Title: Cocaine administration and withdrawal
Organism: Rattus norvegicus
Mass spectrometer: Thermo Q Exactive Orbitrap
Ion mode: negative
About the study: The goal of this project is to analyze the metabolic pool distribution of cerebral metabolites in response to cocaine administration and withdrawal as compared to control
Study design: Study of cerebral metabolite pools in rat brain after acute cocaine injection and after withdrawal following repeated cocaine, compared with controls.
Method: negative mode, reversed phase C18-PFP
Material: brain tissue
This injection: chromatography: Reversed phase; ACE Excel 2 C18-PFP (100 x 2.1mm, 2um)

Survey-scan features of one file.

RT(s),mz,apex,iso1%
45,318.2,7.9e3,-
45,446.0,7.6e3,45
46,225.1,3.6e4,17
46,316.1,1.8e4,20
46,242.1,9.1e3,-
46,420.0,8.2e3,-
46,144.1,1.9e4,-
46,473.9,9.2e3,32
46,160.1,7.5e3,-
46,421.0,6.3e3,-
46,230.1,6.1e3,-
47,408.0,3.3e4,17
47,251.2,2.0e4,-
47,278.1,1.7e4,-
47,196.1,9.6e3,-
47,531.9,9.4e3,-
47,479.0,7.9e3,-
47,648.1,7.4e3,-
47,299.1,1.3e4,34
47,239.2,1.1e4,-
47,351.1,9.2e3,-
47,187.1,9.1e3,-
47,756.5,8.2e3,-
47,660.1,7.1e3,-
47,296.1,6.9e3,-
48,601.2,1.7e4,44
48,756.9,1.1e4,29
48,194.1,7.9e3,-
48,435.0,6.6e3,45
48,425.1,2.0e4,-
48,485.0,1.6e4,19
48,658.1,1.4e4,-
48,262.1,9.3e3,-
48,216.1,6.6e3,-
48,691.1,6.3e3,-
49,256.1,4.8e4,13
49,548.9,3.5e4,28
49,383.2,2.5e4,19
49,335.2,2.3e4,-
49,760.1,1.5e4,27
